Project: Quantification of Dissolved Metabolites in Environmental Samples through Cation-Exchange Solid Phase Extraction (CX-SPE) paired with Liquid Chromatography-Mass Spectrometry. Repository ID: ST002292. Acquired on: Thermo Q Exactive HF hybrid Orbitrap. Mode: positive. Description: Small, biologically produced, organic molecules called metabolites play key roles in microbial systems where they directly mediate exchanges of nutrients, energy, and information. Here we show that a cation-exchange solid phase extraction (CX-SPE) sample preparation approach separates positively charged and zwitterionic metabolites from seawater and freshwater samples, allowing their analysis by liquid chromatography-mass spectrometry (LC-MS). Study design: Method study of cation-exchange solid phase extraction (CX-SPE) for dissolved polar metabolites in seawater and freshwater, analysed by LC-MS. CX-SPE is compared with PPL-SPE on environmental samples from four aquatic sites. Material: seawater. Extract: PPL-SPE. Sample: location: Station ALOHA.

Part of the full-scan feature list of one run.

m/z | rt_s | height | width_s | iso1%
411.261 | 532 | 2.5e4 | 9 | -
145.986 | 532 | 2.5e4 | 8 | -
449.338 | 532 | 2.5e4 | 19 | -
268.155 | 532 | 2.3e4 | 18 | -
78.956 | 532 | 2.2e4 | 14 | -
352.047 | 532 | 2.2e4 | 18 | -
85.051 | 532 | 2.0e4 | 8 | -
397.398 | 532 | 1.9e4 | 5 | -
461.140 | 533 | 5.3e4 | 17 | -
385.197 | 533 | 3.3e4 | 76 | -
107.050 | 533 | 3.3e4 | 131 | -
230.248 | 533 | 3.2e4 | 90 | -
245.079 | 533 | 3.1e4 | 90 | -
467.147 | 533 | 3.1e4 | 8 | -
302.305 | 533 | 2.5e4 | 7 | -
220.133 | 533 | 2.2e4 | 7 | -
140.986 | 533 | 2.1e4 | 13 | -
579.278 | 533 | 2.1e4 | 5 | -
224.100 | 533 | 2.0e4 | 6 | -
312.166 | 533 | 2.0e4 | 8 | -
324.165 | 533 | 2.0e4 | 7 | -
261.121 | 533 | 1.9e4 | 7 | -
282.170 | 534 | 2.4e4 | 14 | -
193.002 | 534 | 2.1e4 | 22 | -
400.160 | 534 | 1.8e4 | 6 | -
136.971 | 535 | 1.4e5 | 56 | -
138.969 | 535 | 1.3e5 | 61 | -
284.134 | 535 | 8.3e4 | 10 | -
216.067 | 535 | 2.5e4 | 7 | -
294.134 | 535 | 2.3e4 | 23 | -
198.149 | 535 | 2.0e4 | 5 | -
153.074 | 535 | 1.8e4 | 7 | -
237.076 | 536 | 2.1e4 | 7 | -
312.144 | 536 | 2.0e4 | 7 | -
209.154 | 536 | 1.9e4 | 17 | -
428.276 | 537 | 4.9e4 | 32 | -
466.991 | 537 | 3.1e4 | 13 | -
281.150 | 537 | 2.2e4 | 15 | -
313.143 | 537 | 2.0e4 | 13 | -
67.030 | 537 | 1.9e4 | 16 | -
128.071 | 537 | 1.8e4 | 7 | -
149.082 | 537 | 1.6e5 | 5 | -
114.067 | 537 | 1.6e5 | 5 | -
168.113 | 537 | 1.5e5 | 6 | -
138.066 | 537 | 1.5e5 | 5 | -
167.093 | 537 | 1.4e5 | 4 | -
152.082 | 537 | 1.4e5 | 5 | -
131.082 | 537 | 1.4e5 | 5 | -
148.087 | 537 | 1.3e5 | 5 | -
145.097 | 537 | 1.3e5 | 5 | -
178.109 | 537 | 1.3e5 | 4 | -
142.098 | 537 | 1.3e5 | 4 | -
113.091 | 537 | 1.2e5 | 5 | -
175.098 | 537 | 1.1e5 | 7 | -
100.051 | 537 | 1.0e5 | 6 | -
117.103 | 537 | 1.0e5 | 7 | -
381.110 | 537 | 9.8e4 | 5 | -
139.087 | 537 | 9.1e4 | 5 | -
84.064 | 537 | 8.5e4 | 8 | -
202.109 | 537 | 8.3e4 | 7 | -
207.124 | 537 | 7.1e4 | 5 | -
184.108 | 537 | 6.9e4 | 6 | -
134.071 | 537 | 6.8e4 | 5 | -
143.082 | 537 | 6.8e4 | 5 | -
195.088 | 537 | 6.4e4 | 7 | -
108.056 | 537 | 6.0e4 | 6 | -
180.113 | 537 | 5.9e4 | 5 | -
162.103 | 537 | 5.4e4 | 5 | -
191.093 | 537 | 4.6e4 | 6 | -
178.098 | 537 | 4.2e4 | 5 | -
153.102 | 537 | 3.9e4 | 7 | -
125.038 | 537 | 3.9e4 | 53 | -
121.076 | 537 | 3.3e4 | 22 | -
90.056 | 537 | 2.4e4 | 33 | -
276.145 | 537 | 2.3e4 | 9 | -
369.102 | 537 | 2.2e4 | 20 | -
141.102 | 538 | 3.8e4 | 8 | -
464.993 | 538 | 3.4e4 | 21 | -
91.042 | 538 | 2.2e4 | 12 | -
330.155 | 538 | 1.9e4 | 8 | -
209.129 | 538 | 1.6e4 | 11 | -
136.076 | 539 | 9.1e4 | 11 | -
165.055 | 539 | 6.1e4 | 9 | -
561.082 | 539 | 4.2e4 | 20 | -
123.044 | 539 | 4.0e4 | 9 | -
119.049 | 539 | 2.9e4 | 8 | -
140.959 | 539 | 2.9e4 | 16 | -
84.081 | 539 | 2.8e4 | 57 | -
407.050 | 539 | 2.3e4 | 19 | -
147.044 | 539 | 2.0e4 | 7 | -
184.061 | 540 | 3.7e4 | 18 | -
176.140 | 540 | 2.3e4 | 16 | -
296.149 | 540 | 2.1e4 | 14 | -
229.199 | 540 | 2.1e4 | 12 | -
131.126 | 542 | 2.2e4 | 12 | -
252.123 | 542 | 1.9e4 | 14 | -
135.044 | 542 | 1.9e4 | 17 | -
142.123 | 542 | 1.8e4 | 16 | -
563.080 | 543 | 3.8e4 | 16 | -
285.095 | 544 | 5.2e4 | 13 | -
